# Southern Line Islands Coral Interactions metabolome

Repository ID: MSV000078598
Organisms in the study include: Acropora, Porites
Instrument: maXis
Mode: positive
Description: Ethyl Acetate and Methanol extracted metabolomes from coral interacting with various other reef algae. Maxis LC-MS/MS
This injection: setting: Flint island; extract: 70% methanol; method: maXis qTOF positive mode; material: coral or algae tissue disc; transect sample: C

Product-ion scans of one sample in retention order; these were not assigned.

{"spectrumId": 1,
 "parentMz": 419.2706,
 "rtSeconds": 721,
 "ions": [[137.112,20.5],[146.982,20.0],[151.084,25.4],[172.119,21.0],[179.114,22.9],[185.104,20.5],[191.063,19.5],[216.920,21.0],[237.141,24.9],[265.147,20.0],[275.164,24.9],[281.109,21.0],[283.031,22.4],[283.111,20.5],[291.077,21.9],[291.155,20.5],[292.124,20.5],[330.292,19.5],[333.204,19.5],[347.182,21.9],[351.211,22.4],[353.033,21.5],[353.834,21.0],[357.317,20.0],[363.347,32.7],[417.243,25.9],[417.369,28.8],[419.272,100.0]]}

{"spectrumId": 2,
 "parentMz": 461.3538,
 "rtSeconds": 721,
 "ions": [[158.964,44.7],[179.069,38.6],[191.068,41.2],[235.094,46.5],[256.965,39.5],[262.141,40.4],[263.156,38.6],[277.144,47.4],[295.122,36.8],[318.164,39.5],[319.188,37.7],[331.259,43.0],[335.183,38.6],[343.181,39.5],[344.939,41.2],[356.174,46.5],[365.239,42.1],[373.314,64.0],[373.347,76.3],[375.162,40.4],[389.253,36.8],[421.298,38.6],[459.219,37.7],[459.265,100.0],[459.329,96.5],[459.377,37.7],[459.391,83.3],[461.356,57.9]]}

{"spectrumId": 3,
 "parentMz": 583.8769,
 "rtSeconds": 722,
 "ions": [[91.022,49.5],[107.969,43.8],[175.953,41.9],[177.130,41.9],[193.085,41.0],[207.070,46.7],[226.951,100.0],[242.925,62.9],[243.940,93.3],[244.277,49.5],[284.197,43.8],[325.060,41.9],[370.818,44.8],[376.184,41.0],[419.224,48.6],[443.346,41.0],[445.255,42.9],[456.701,41.9],[467.328,59.1],[489.319,45.7],[517.419,42.9],[537.034,54.3],[544.546,41.9],[548.842,41.9],[549.374,46.7],[549.472,41.9],[581.386,41.9],[581.464,61.9]]}

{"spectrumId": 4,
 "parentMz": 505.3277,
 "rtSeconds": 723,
 "ions": [[45.915,24.0],[230.982,10.0],[241.064,10.9],[256.256,20.0],[270.281,9.5],[273.114,10.9],[307.133,11.1],[325.863,10.0],[333.220,11.8],[336.031,10.9],[347.192,10.0],[349.283,9.8],[356.330,10.0],[367.219,9.5],[371.148,10.2],[379.998,10.9],[395.223,9.8],[417.328,11.8],[482.923,9.5],[487.355,10.0],[502.459,15.4],[503.284,14.7],[503.300,13.8],[503.319,22.4],[503.371,20.6],[503.402,25.9],[503.473,14.7],[505.333,100.0]]}

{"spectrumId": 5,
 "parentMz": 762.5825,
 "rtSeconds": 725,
 "ions": [[157.083,10.4],[158.965,8.3],[226.951,34.8],[238.111,9.8],[241.143,8.5],[243.939,11.9],[278.141,8.3],[281.097,9.0],[284.927,10.7],[312.144,9.8],[352.895,10.5],[359.009,10.4],[362.924,17.5],[379.016,9.6],[409.228,10.4],[420.878,23.7],[421.041,9.4],[430.293,9.4],[481.283,8.5],[493.362,10.4],[509.582,10.9],[522.590,21.5],[523.605,11.3],[573.454,9.6],[629.513,8.5],[650.460,9.8],[759.572,22.6],[762.585,100.0]]}

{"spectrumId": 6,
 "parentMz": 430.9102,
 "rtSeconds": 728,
 "ions": [[90.974,17.5],[109.029,21.8],[151.076,19.2],[158.964,100.0],[161.096,14.8],[184.889,17.9],[189.086,17.9],[204.104,20.5],[205.117,16.2],[222.115,21.0],[226.952,42.8],[227.025,18.8],[240.020,15.3],[278.089,15.3],[279.200,17.9],[291.086,18.3],[293.185,18.3],[296.107,19.7],[300.176,17.9],[305.110,18.3],[318.177,17.5],[335.298,22.3],[361.225,16.2],[371.225,15.3],[372.228,20.5],[375.243,20.1],[429.301,41.0],[429.337,15.3]]}

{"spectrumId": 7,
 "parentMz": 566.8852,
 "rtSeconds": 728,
 "ions": [[157.102,5.8],[158.962,22.8],[177.092,5.4],[179.071,6.0],[215.123,6.0],[226.951,100.0],[227.952,16.3],[228.970,6.1],[258.274,6.6],[278.295,5.6],[282.313,16.6],[283.320,8.9],[293.134,5.4],[311.147,7.0],[327.126,5.3],[362.925,5.3],[363.251,5.9],[390.232,5.4],[424.448,5.5],[510.563,9.0],[511.575,5.3],[517.305,6.5],[520.588,7.6],[532.862,5.3],[563.366,15.6],[564.379,12.7],[564.603,6.5],[565.352,9.1]]}

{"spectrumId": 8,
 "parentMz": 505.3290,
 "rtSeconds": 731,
 "ions": [[145.963,28.5],[158.967,31.8],[175.099,29.8],[177.090,36.4],[184.074,31.1],[202.830,28.5],[205.156,31.1],[231.020,28.5],[240.256,32.4],[249.114,29.8],[263.032,29.8],[263.131,29.8],[273.170,37.8],[279.004,29.8],[284.299,33.8],[293.113,35.7],[301.040,31.1],[324.179,30.5],[371.137,31.8],[406.338,41.7],[417.306,29.8],[443.393,37.8],[487.464,29.8],[502.322,31.8],[502.390,29.8],[502.521,70.2],[503.301,96.7],[503.379,100.0]]}

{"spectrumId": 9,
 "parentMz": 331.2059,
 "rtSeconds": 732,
 "ions": [[91.052,13.6],[119.079,13.2],[123.082,18.1],[150.123,20.4],[245.111,16.6],[245.195,14.7],[252.764,10.2],[257.137,9.8],[268.273,15.5],[274.114,4.5],[275.120,17.7],[283.151,9.8],[287.168,9.1],[316.299,15.5],[329.081,6.8],[329.167,10.9],[329.193,10.2],[331.208,100.0]]}

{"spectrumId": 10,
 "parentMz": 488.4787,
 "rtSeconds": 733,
 "ions": [[76.934,28.7],[107.091,27.1],[123.043,26.0],[149.139,33.2],[162.068,27.1],[191.064,26.0],[216.922,41.4],[233.157,38.7],[235.126,25.4],[278.206,25.4],[280.293,32.1],[296.292,26.0],[305.187,33.2],[306.315,27.6],[314.224,25.4],[317.057,34.8],[346.352,37.6],[347.226,35.4],[389.231,25.4],[422.282,28.7],[427.357,26.5],[429.332,37.6],[429.367,32.6],[446.427,46.4],[473.367,27.1],[485.348,28.2],[486.401,71.8],[486.504,100.0]]}

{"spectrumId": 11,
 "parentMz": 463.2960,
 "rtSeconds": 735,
 "ions": [[90.975,13.4],[111.040,12.3],[139.073,12.0],[164.150,12.3],[165.052,14.6],[166.058,12.0],[192.066,12.0],[193.088,14.0],[195.101,12.0],[198.137,16.3],[213.114,12.3],[228.230,12.6],[238.107,12.0],[243.183,13.1],[247.125,13.1],[266.106,12.6],[281.102,12.3],[307.256,17.1],[373.322,12.3],[392.217,15.4],[393.219,13.7],[394.190,12.6],[415.255,20.0],[456.691,14.0],[460.301,13.4],[461.277,27.7],[461.349,12.3],[463.293,100.0]]}

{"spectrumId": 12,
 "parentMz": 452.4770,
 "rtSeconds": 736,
 "ions": [[109.108,3.7],[164.085,2.4],[186.220,2.3],[195.096,2.2],[198.043,2.2],[203.103,2.2],[226.247,2.4],[228.232,7.8],[229.236,2.7],[243.255,2.4],[255.281,3.1],[256.263,7.8],[257.265,3.8],[258.278,3.0],[270.276,2.5],[279.111,2.2],[284.309,3.0],[301.980,2.4],[310.339,2.2],[317.185,2.4],[322.332,2.3],[340.359,2.4],[379.996,2.2],[393.223,2.5],[449.277,4.3],[450.297,2.4],[450.470,2.7],[452.479,100.0]]}

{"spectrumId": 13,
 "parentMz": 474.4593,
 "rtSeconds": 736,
 "ions": [[116.052,54.6],[121.102,41.2],[123.077,41.2],[137.053,46.4],[157.088,43.3],[172.115,100.0],[173.119,58.8],[181.044,42.3],[197.078,41.2],[211.103,45.4],[221.115,43.3],[233.116,47.4],[249.142,41.2],[253.262,43.3],[265.092,42.3],[277.139,47.4],[287.135,41.2],[289.128,45.4],[291.149,43.3],[299.171,45.4],[305.174,41.2],[338.987,53.6],[347.254,46.4],[361.237,90.7],[389.244,42.3],[401.293,55.7],[413.336,48.5],[415.378,45.4]]}

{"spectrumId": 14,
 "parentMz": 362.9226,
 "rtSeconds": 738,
 "ions": [[90.976,18.1],[132.976,14.0],[151.107,11.9],[158.962,80.3],[159.976,11.9],[189.127,11.9],[208.072,12.1],[209.110,11.1],[223.096,13.5],[225.180,13.7],[226.950,55.0],[228.947,10.8],[245.110,11.1],[259.218,10.8],[265.135,14.0],[293.173,20.8],[294.181,13.2],[295.117,15.9],[297.122,10.5],[301.171,10.5],[303.148,11.3],[303.172,12.1],[305.164,24.3],[307.227,15.4],[319.242,10.5],[351.003,11.6],[361.222,39.1],[361.270,100.0]]}

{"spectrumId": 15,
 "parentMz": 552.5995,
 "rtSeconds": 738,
 "ions": [[99.043,29.5],[139.076,29.5],[158.962,29.5],[175.074,32.2],[195.102,32.2],[200.948,32.2],[226.251,45.0],[226.947,68.4],[254.284,100.0],[255.285,39.6],[259.058,31.5],[267.161,32.9],[268.295,34.9],[281.284,34.9],[282.313,94.6],[283.310,68.4],[296.325,34.9],[297.343,39.6],[329.213,32.9],[372.800,30.2],[464.514,51.7],[482.551,31.5],[493.547,36.2],[525.320,32.9],[549.345,34.9],[550.188,36.2],[550.454,30.2],[552.596,38.9]]}

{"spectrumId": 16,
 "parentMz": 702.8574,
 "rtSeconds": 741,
 "ions": [[183.037,18.5],[193.137,22.3],[226.951,80.3],[228.954,21.5],[253.083,26.2],[294.942,18.9],[310.211,20.6],[311.186,21.5],[361.247,21.5],[362.926,78.1],[405.205,19.3],[420.888,20.2],[430.913,100.0],[431.915,31.3],[432.912,28.8],[498.904,42.1],[499.035,18.9],[505.176,21.0],[528.570,18.5],[544.531,33.1],[558.978,19.7],[597.590,20.6],[633.362,18.9],[699.484,31.3],[699.601,31.3],[699.623,26.6],[700.471,36.9],[702.857,21.5]]}

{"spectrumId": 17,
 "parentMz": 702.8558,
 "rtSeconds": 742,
 "ions": [[158.961,9.6],[161.014,5.3],[226.950,100.0],[248.128,5.4],[249.136,5.4],[253.129,5.4],[263.109,6.0],[273.042,5.4],[279.164,5.2],[295.937,5.4],[320.245,7.9],[351.166,5.0],[361.199,5.0],[362.926,29.1],[363.932,5.5],[375.266,6.0],[376.976,6.2],[409.227,5.5],[419.298,5.4],[426.720,5.7],[430.918,8.9],[473.112,5.2],[549.257,5.0],[640.607,5.9],[699.585,7.3],[699.612,8.8],[700.579,8.1],[700.936,8.3]]}

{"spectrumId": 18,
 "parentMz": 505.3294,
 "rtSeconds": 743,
 "ions": [[107.007,11.2],[116.058,11.7],[119.996,11.0],[133.083,12.0],[191.138,13.2],[201.080,11.5],[220.145,11.5],[228.224,13.0],[251.195,11.2],[293.047,11.7],[293.187,11.2],[305.196,11.5],[307.163,11.5],[321.176,12.0],[331.233,11.0],[345.678,11.5],[373.221,12.7],[387.431,11.2],[417.299,11.0],[486.400,14.0],[492.543,11.7],[502.826,11.7],[503.157,12.7],[503.269,28.8],[503.329,24.3],[503.375,18.2],[503.405,57.2],[505.331,100.0]]}

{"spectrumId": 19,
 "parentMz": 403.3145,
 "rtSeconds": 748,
 "ions": [[123.079,50.0],[129.984,39.2],[132.989,41.2],[138.068,40.2],[151.112,52.9],[163.074,43.1],[189.088,54.9],[207.131,49.0],[217.097,44.1],[219.107,47.1],[235.145,37.2],[237.114,51.0],[237.148,37.2],[263.161,38.2],[289.166,45.1],[307.160,44.1],[309.249,41.2],[315.221,37.2],[317.202,41.2],[329.252,40.2],[331.161,43.1],[331.206,100.0],[344.222,46.1],[345.150,37.2],[347.216,41.2],[388.730,45.1],[401.290,64.7],[403.317,52.0]]}

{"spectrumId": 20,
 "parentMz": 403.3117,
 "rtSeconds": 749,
 "ions": [[149.129,42.7],[163.082,49.0],[190.059,45.8],[213.133,38.5],[215.067,46.9],[221.113,40.6],[223.098,42.7],[229.104,46.9],[231.094,38.5],[233.147,43.8],[236.114,39.6],[249.109,44.8],[271.152,41.7],[272.156,44.8],[287.143,37.5],[306.080,50.0],[317.212,44.8],[331.208,44.8],[345.240,37.5],[345.298,54.2],[347.249,49.0],[361.261,40.6],[386.150,43.8],[387.234,45.8],[400.259,42.7],[401.219,100.0],[401.258,53.1],[401.308,77.1]]}

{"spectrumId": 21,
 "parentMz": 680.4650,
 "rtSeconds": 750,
 "ions": [[117.095,44.9],[117.110,61.2],[210.110,54.1],[216.913,44.9],[246.077,43.9],[247.049,49.0],[253.061,56.1],[290.065,48.0],[309.131,52.0],[323.159,44.9],[327.136,43.9],[365.192,44.9],[375.133,49.0],[409.246,53.0],[409.406,53.0],[430.907,42.9],[467.322,55.1],[551.334,80.6],[554.459,42.9],[607.395,100.0],[608.384,59.2],[615.407,43.9],[619.393,44.9],[663.451,71.4],[664.463,46.9],[665.467,55.1],[677.431,68.4],[680.457,68.4]]}

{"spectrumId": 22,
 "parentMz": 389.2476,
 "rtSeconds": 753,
 "ions": [[106.089,9.4],[131.033,9.0],[141.030,10.9],[149.021,24.4],[151.034,9.6],[166.070,8.1],[188.983,8.3],[193.083,10.4],[194.090,11.9],[205.089,10.6],[215.123,8.3],[238.036,11.7],[246.237,8.3],[249.962,8.6],[261.139,8.8],[276.112,9.4],[277.181,9.2],[287.140,8.3],[299.177,9.8],[304.228,12.3],[319.194,11.3],[321.128,9.0],[321.228,8.1],[331.225,11.1],[333.199,8.6],[351.154,9.4],[387.233,15.2],[389.253,100.0]]}

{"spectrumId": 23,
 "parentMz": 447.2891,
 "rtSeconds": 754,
 "ions": [[107.967,13.9],[158.964,14.6],[174.934,9.5],[178.993,12.3],[188.986,9.1],[193.080,10.1],[205.118,16.0],[221.085,8.9],[221.128,13.7],[235.144,9.3],[255.109,9.1],[275.131,8.9],[291.236,10.9],[292.165,8.7],[307.180,8.9],[315.194,11.3],[325.158,9.1],[361.226,9.1],[365.084,9.3],[387.197,10.3],[389.307,9.1],[390.229,8.7],[393.236,10.5],[427.523,9.3],[441.408,8.9],[445.278,22.2],[445.361,44.2],[447.294,100.0]]}

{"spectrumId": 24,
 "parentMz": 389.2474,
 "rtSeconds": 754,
 "ions": [[121.062,7.7],[123.044,10.8],[123.081,10.2],[131.962,8.3],[137.094,7.7],[167.065,7.5],[175.070,8.6],[177.117,8.4],[188.980,7.9],[197.088,9.6],[220.881,7.9],[223.858,8.6],[230.056,8.6],[236.060,9.2],[239.840,7.9],[256.165,9.2],[261.130,8.8],[287.140,10.8],[291.190,9.0],[293.156,7.9],[309.154,9.4],[331.187,12.0],[331.215,14.7],[332.165,8.6],[378.021,8.1],[387.231,21.4],[387.297,17.1],[389.250,100.0]]}

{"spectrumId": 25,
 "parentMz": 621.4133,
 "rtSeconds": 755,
 "ions": [[115.081,74.7],[128.951,46.3],[137.068,51.6],[153.044,49.5],[216.925,46.3],[226.955,100.0],[261.953,44.2],[271.162,44.2],[279.129,51.6],[282.113,51.6],[282.324,61.1],[294.311,43.2],[298.922,54.7],[308.188,50.5],[335.243,53.7],[347.259,56.9],[349.086,45.3],[362.913,45.3],[385.235,52.7],[405.337,45.3],[482.534,56.9],[531.493,48.4],[560.352,48.4],[586.330,44.2],[593.888,45.3],[618.494,45.3],[619.392,60.0],[619.525,72.7]]}

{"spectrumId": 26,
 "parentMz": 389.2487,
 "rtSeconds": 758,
 "ions": [[107.081,5.2],[115.073,6.7],[135.080,6.6],[147.042,5.1],[175.071,5.7],[184.977,6.2],[203.099,6.5],[205.194,5.9],[229.098,5.8],[235.090,6.6],[245.123,5.1],[256.129,6.1],[270.157,5.8],[293.089,5.9],[297.093,5.5],[319.225,5.1],[331.151,6.2],[331.164,5.7],[332.188,5.1],[332.279,6.1],[332.936,7.4],[341.217,7.1],[364.747,5.9],[369.204,5.8],[373.238,7.4],[386.314,5.8],[387.233,10.5],[389.249,100.0]]}

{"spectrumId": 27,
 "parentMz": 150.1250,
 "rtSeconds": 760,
 "ions": [[105.061,32.2],[106.067,46.6],[107.072,31.3],[115.058,51.7],[118.050,28.8],[118.082,53.4],[120.079,100.0],[121.088,37.3],[123.091,32.2],[133.079,64.4],[134.065,36.5],[134.094,35.6],[134.963,30.5],[135.099,69.5],[136.101,35.6],[140.030,10.2],[150.124,29.7]]}

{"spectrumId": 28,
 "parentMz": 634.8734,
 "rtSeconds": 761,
 "ions": [[123.118,7.1],[129.937,5.4],[149.055,5.3],[158.964,18.3],[200.986,6.3],[226.813,5.4],[226.954,100.0],[227.032,6.6],[227.953,10.3],[282.309,6.2],[283.269,5.4],[284.269,5.4],[292.220,5.6],[298.921,5.7],[311.300,5.5],[361.264,5.4],[362.923,17.2],[391.193,5.7],[445.395,5.5],[487.231,5.5],[498.904,5.6],[519.261,5.4],[522.550,5.3],[545.361,5.3],[565.262,5.5],[587.390,5.7],[599.380,5.9],[633.301,5.4]]}

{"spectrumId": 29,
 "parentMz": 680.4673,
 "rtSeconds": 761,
 "ions": [[136.117,46.1],[175.120,45.0],[181.164,45.0],[197.080,57.3],[200.952,92.2],[210.068,52.8],[243.153,49.4],[277.136,51.7],[323.330,46.1],[359.300,46.1],[375.270,49.4],[393.253,56.2],[407.092,59.6],[417.292,50.6],[435.324,64.1],[523.314,56.2],[541.339,49.4],[551.331,73.0],[607.378,83.1],[621.227,49.4],[663.465,67.4],[664.450,58.4],[664.486,51.7],[677.422,69.7],[677.460,98.9],[677.536,49.4],[678.463,65.2],[680.465,100.0]]}

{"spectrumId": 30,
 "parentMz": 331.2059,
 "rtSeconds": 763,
 "ions": [[83.885,51.9],[123.086,76.9],[123.116,61.5],[127.112,94.2],[128.957,80.8],[139.113,71.2],[149.131,75.0],[156.091,100.0],[167.071,61.5],[177.107,100.0],[199.966,75.0],[235.028,63.4],[240.275,78.9],[241.276,75.0],[260.138,51.9],[261.137,71.2],[286.114,57.7],[288.276,59.6],[299.137,71.2],[328.187,69.3],[329.161,75.0],[329.209,82.7]]}

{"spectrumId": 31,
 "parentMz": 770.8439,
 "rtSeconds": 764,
 "ions": [[90.976,15.0],[122.095,8.3],[151.049,9.1],[158.963,13.6],[206.243,9.5],[217.051,9.3],[226.951,100.0],[265.123,8.9],[294.938,16.3],[295.939,14.4],[314.150,8.5],[315.043,11.4],[332.273,8.9],[361.161,8.5],[362.925,62.1],[367.311,9.3],[430.912,51.3],[431.913,8.3],[477.390,8.7],[522.589,11.9],[721.576,8.3],[755.697,9.3],[767.506,12.3],[767.642,12.3],[767.726,8.9],[768.590,8.5],[768.667,10.6],[768.781,8.7]]}

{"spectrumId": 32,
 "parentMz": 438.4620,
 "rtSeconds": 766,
 "ions": [[121.094,30.7],[125.109,32.1],[150.084,30.7],[169.082,32.1],[177.087,35.0],[179.106,28.6],[181.078,48.6],[182.091,29.3],[186.184,100.0],[193.087,37.8],[196.069,36.4],[205.092,30.7],[209.076,31.4],[226.947,27.1],[230.248,30.7],[235.167,28.6],[297.204,30.0],[298.175,30.7],[305.131,30.7],[305.197,27.9],[308.282,30.0],[324.155,30.7],[341.159,30.0],[351.176,37.1],[355.261,34.3],[371.168,41.4],[377.230,28.6],[436.318,30.7]]}

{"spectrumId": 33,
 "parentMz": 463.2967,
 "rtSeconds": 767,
 "ions": [[113.060,48.2],[123.038,73.6],[137.064,54.6],[231.086,44.5],[237.125,40.9],[242.280,41.8],[260.134,55.5],[301.316,41.8],[307.184,40.0],[309.178,41.8],[333.206,41.8],[351.184,40.0],[364.300,45.4],[373.267,44.5],[375.218,49.1],[376.253,61.8],[397.252,40.0],[401.302,100.0],[403.201,41.8],[403.330,40.9],[408.353,41.8],[417.319,49.1],[420.358,41.8],[449.313,41.8],[461.281,97.3],[461.325,67.3],[461.365,89.1],[461.407,40.0]]}

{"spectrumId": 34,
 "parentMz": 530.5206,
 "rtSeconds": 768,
 "ions": [[123.040,73.0],[137.110,59.0],[161.020,61.5],[177.082,61.5],[193.198,56.4],[209.068,80.8],[216.128,57.7],[237.069,55.1],[248.177,75.6],[259.132,79.5],[263.129,69.2],[305.176,69.2],[319.186,65.4],[323.028,64.1],[331.301,69.2],[343.202,73.0],[365.135,62.8],[429.297,57.7],[430.270,55.1],[439.410,53.8],[440.429,57.7],[443.310,61.5],[499.337,55.1],[527.403,61.5],[528.297,56.4],[528.446,84.6],[528.540,100.0],[528.836,59.0]]}

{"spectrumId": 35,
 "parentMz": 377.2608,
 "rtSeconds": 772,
 "ions": [[137.018,36.6],[156.117,35.7],[164.087,35.7],[168.040,41.1],[169.048,33.0],[185.129,50.0],[191.083,43.8],[204.111,35.7],[207.142,41.1],[211.086,37.5],[220.145,34.8],[221.859,33.0],[226.954,43.8],[241.032,83.1],[245.140,49.1],[249.102,36.6],[259.128,33.0],[263.165,42.8],[277.149,34.8],[279.137,39.3],[310.174,33.9],[315.256,34.8],[317.172,35.7],[318.207,40.2],[319.220,41.1],[320.195,36.6],[359.205,53.6],[375.235,100.0]]}

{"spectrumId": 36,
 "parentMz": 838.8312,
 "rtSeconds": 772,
 "ions": [[123.041,8.4],[175.086,8.4],[226.946,58.3],[234.204,8.6],[243.947,10.2],[279.083,61.5],[280.082,7.9],[297.094,100.0],[298.099,23.6],[299.102,18.2],[333.225,8.1],[334.122,7.7],[335.218,8.4],[336.134,10.3],[362.921,54.0],[363.929,12.6],[391.198,13.1],[409.222,22.9],[430.912,34.5],[431.908,10.9],[439.134,8.2],[498.899,9.1],[521.343,8.6],[539.355,11.7],[566.879,10.9],[572.488,8.4],[711.105,8.1],[836.729,9.1]]}

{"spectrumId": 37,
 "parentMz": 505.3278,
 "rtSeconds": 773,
 "ions": [[131.120,10.2],[143.025,10.4],[152.143,9.2],[163.005,11.3],[193.032,9.2],[207.136,9.4],[216.931,9.2],[221.118,9.4],[226.954,10.2],[284.289,11.1],[301.160,9.2],[331.290,9.0],[359.245,9.6],[371.248,12.1],[385.294,10.0],[399.337,10.9],[415.263,12.1],[437.236,13.6],[437.280,9.8],[437.735,9.8],[443.940,9.8],[473.258,10.6],[502.227,10.6],[503.223,9.2],[503.278,26.3],[503.330,19.8],[503.406,11.1],[505.328,100.0]]}

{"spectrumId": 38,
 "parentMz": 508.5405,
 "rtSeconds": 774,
 "ions": [[121.100,1.0],[193.191,1.0],[204.068,1.0],[214.185,0.9],[254.284,1.9],[256.260,2.3],[258.275,1.1],[282.312,1.4],[284.299,1.6],[286.147,1.0],[292.169,1.0],[325.315,0.9],[339.240,1.1],[363.150,1.1],[371.164,1.1],[376.257,1.0],[391.068,1.0],[391.253,1.2],[492.574,1.0],[505.336,2.8],[505.402,1.2],[505.504,1.2],[506.337,2.3],[506.416,1.5],[506.427,1.0],[506.530,1.1],[506.582,1.3],[508.542,100.0]]}

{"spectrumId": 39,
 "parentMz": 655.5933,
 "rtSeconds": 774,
 "ions": [[135.005,10.1],[149.109,10.3],[226.954,17.7],[227.954,16.4],[245.938,11.5],[267.118,11.0],[294.931,10.1],[345.171,9.9],[373.263,10.8],[376.234,12.6],[389.160,9.7],[394.417,9.2],[402.390,10.8],[412.066,11.9],[445.355,14.2],[449.958,12.1],[529.564,10.1],[534.320,9.4],[557.460,11.9],[565.302,11.9],[614.293,10.3],[638.457,9.4],[652.541,9.7],[653.402,9.9],[653.510,9.9],[653.593,12.4],[653.914,10.1],[655.597,100.0]]}

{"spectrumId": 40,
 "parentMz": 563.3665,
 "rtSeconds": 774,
 "ions": [[121.062,6.6],[158.964,25.3],[199.126,7.2],[226.950,100.0],[260.141,9.2],[263.190,6.9],[267.137,7.7],[277.172,6.6],[282.316,16.3],[307.154,7.2],[319.209,6.9],[321.139,7.1],[333.279,7.1],[358.040,7.4],[359.103,7.1],[360.171,7.6],[362.927,6.6],[373.344,7.9],[381.281,7.7],[415.061,8.3],[461.276,7.2],[544.792,7.6],[560.484,7.9],[561.313,17.7],[561.355,14.0],[561.390,18.8],[561.445,12.2],[563.373,52.2]]}

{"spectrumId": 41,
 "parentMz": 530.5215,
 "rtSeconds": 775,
 "ions": [[108.054,17.2],[153.143,20.3],[158.962,36.8],[172.108,18.4],[181.082,20.7],[216.923,16.9],[226.945,18.4],[258.162,17.2],[269.144,21.1],[270.979,16.5],[277.111,16.5],[290.886,19.5],[301.168,22.2],[325.167,18.8],[334.777,20.7],[393.266,20.3],[397.140,17.6],[404.320,19.2],[443.369,17.2],[445.329,18.4],[462.294,18.8],[473.265,17.6],[489.302,17.6],[496.327,19.5],[528.457,19.5],[528.550,38.3],[528.779,19.2],[530.527,100.0]]}

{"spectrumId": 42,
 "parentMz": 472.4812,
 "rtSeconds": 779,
 "ions": [[116.053,8.9],[116.070,10.4],[118.059,8.5],[158.961,19.7],[172.116,24.9],[174.119,9.3],[189.089,9.5],[193.006,8.3],[199.036,9.1],[232.208,9.3],[233.162,9.3],[276.113,9.1],[277.100,8.3],[286.175,10.2],[347.269,11.0],[357.220,9.5],[359.254,8.7],[361.143,9.3],[377.224,8.7],[385.320,14.5],[406.257,9.8],[416.301,10.8],[417.247,8.9],[418.305,10.0],[438.536,8.9],[469.518,8.7],[470.255,8.5],[472.484,100.0]]}

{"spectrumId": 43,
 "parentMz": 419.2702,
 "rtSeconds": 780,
 "ions": [[99.047,14.8],[108.047,13.4],[122.094,25.1],[125.064,13.8],[149.132,15.6],[158.020,17.0],[158.965,15.2],[159.086,13.8],[205.120,20.5],[208.150,18.0],[214.113,13.4],[221.051,19.4],[233.040,15.2],[279.191,13.8],[281.148,14.1],[291.153,13.4],[325.238,13.8],[329.202,15.9],[361.280,36.0],[373.211,13.8],[401.227,14.5],[401.304,29.0],[404.298,14.8],[417.210,16.6],[417.241,33.6],[417.314,26.9],[417.363,16.6],[419.275,100.0]]}

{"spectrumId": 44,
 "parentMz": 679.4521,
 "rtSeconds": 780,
 "ions": [[138.064,21.0],[159.093,20.6],[177.134,20.6],[226.948,27.4],[263.129,18.5],[264.264,19.4],[289.241,21.0],[291.248,18.1],[303.110,17.7],[336.935,17.7],[371.713,24.2],[386.818,20.2],[409.248,22.6],[430.905,19.4],[453.297,17.7],[463.409,17.7],[494.539,19.0],[551.333,26.2],[552.365,18.5],[588.393,17.7],[608.387,30.6],[609.844,20.6],[641.965,20.6],[663.468,27.8],[664.454,49.2],[677.115,21.4],[677.445,50.0],[679.455,100.0]]}

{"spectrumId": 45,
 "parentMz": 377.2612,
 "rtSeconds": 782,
 "ions": [[106.953,36.4],[107.968,31.4],[112.107,26.4],[137.093,30.7],[158.962,30.0],[163.026,29.3],[166.072,27.9],[175.089,27.9],[177.049,27.1],[219.063,28.6],[227.027,25.7],[233.110,25.7],[237.111,32.9],[249.111,33.6],[249.143,36.4],[274.145,26.4],[276.159,28.6],[290.135,26.4],[291.143,28.6],[304.139,37.1],[317.203,29.3],[319.215,53.6],[321.204,31.4],[357.137,28.6],[375.187,26.4],[375.231,60.0],[375.238,100.0],[375.309,31.4]]}

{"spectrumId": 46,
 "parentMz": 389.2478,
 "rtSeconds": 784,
 "ions": [[111.079,12.6],[121.967,12.9],[131.966,11.4],[149.022,16.9],[149.132,12.9],[152.857,12.6],[163.049,12.3],[182.999,10.6],[189.086,13.4],[193.084,11.4],[193.247,12.3],[205.122,10.0],[215.090,15.1],[221.154,10.3],[251.117,12.3],[255.151,23.4],[255.177,11.7],[269.110,13.4],[277.146,13.7],[301.089,12.0],[303.228,12.0],[313.183,10.6],[318.986,12.0],[329.176,12.0],[331.262,11.1],[374.238,10.9],[387.228,43.1],[389.252,100.0]]}

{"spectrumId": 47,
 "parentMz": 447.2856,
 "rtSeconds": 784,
 "ions": [[48.915,65.9],[147.111,42.1],[181.082,53.4],[195.061,45.5],[205.083,51.1],[247.133,53.4],[273.708,53.4],[275.156,50.0],[293.130,45.5],[301.162,45.5],[303.224,50.0],[307.188,50.0],[314.173,50.0],[319.152,45.5],[334.266,51.1],[335.184,45.5],[350.232,61.4],[371.217,48.9],[385.271,44.3],[387.276,47.7],[388.284,50.0],[389.296,45.5],[399.241,45.5],[400.240,53.4],[414.962,59.1],[445.235,84.1],[445.278,56.8],[445.359,100.0]]}

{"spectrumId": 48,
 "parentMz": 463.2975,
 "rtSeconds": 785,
 "ions": [[50.048,17.9],[107.090,21.7],[151.149,17.9],[163.062,17.1],[189.050,20.0],[192.070,19.2],[193.082,31.7],[227.030,19.2],[247.202,20.4],[249.116,22.9],[263.156,18.3],[277.143,20.8],[277.173,17.5],[278.141,17.9],[305.168,16.7],[307.115,18.3],[331.199,19.6],[339.175,17.9],[347.258,22.5],[351.178,20.8],[398.743,20.0],[407.233,17.1],[432.278,17.5],[460.454,17.1],[461.270,50.0],[461.321,56.7],[461.361,31.7],[463.303,100.0]]}

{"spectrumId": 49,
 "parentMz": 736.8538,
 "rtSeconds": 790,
 "ions": [[76.039,12.7],[123.090,14.2],[158.963,26.1],[174.944,11.6],[209.080,12.1],[215.142,12.4],[225.117,14.5],[226.950,100.0],[253.068,27.6],[255.068,17.6],[362.924,42.1],[363.939,16.0],[369.106,12.7],[377.196,11.9],[388.180,12.1],[389.271,13.4],[420.875,15.0],[423.166,13.2],[429.182,11.6],[430.906,49.6],[464.891,11.6],[498.899,21.4],[566.890,17.3],[634.867,32.0],[670.154,11.9],[702.853,15.0],[733.601,12.4],[734.447,13.7]]}

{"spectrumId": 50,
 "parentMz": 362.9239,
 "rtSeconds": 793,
 "ions": [[90.977,35.5],[119.092,33.7],[123.076,20.1],[158.962,100.0],[158.986,17.7],[170.117,20.1],[178.986,23.1],[179.055,21.9],[180.983,17.7],[185.104,20.1],[196.103,15.4],[198.131,19.5],[203.051,21.9],[222.130,22.5],[226.953,33.1],[231.098,21.3],[231.849,30.2],[233.117,19.5],[249.182,17.7],[258.992,23.7],[275.153,20.7],[293.167,22.5],[300.891,21.3],[303.177,27.2],[307.109,23.7],[360.352,20.7],[361.161,18.3],[361.236,42.6]]}

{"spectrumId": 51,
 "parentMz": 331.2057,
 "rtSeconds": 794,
 "ions": [[119.087,43.3],[140.153,28.3],[148.110,21.3],[158.920,31.5],[166.961,22.8],[194.885,18.1],[198.994,26.0],[199.070,25.2],[200.863,25.2],[203.106,22.0],[203.884,23.6],[206.908,26.8],[210.121,20.5],[232.885,33.1],[244.851,24.4],[268.265,33.9],[295.076,37.8],[314.247,20.5],[329.186,28.3],[331.210,100.0]]}
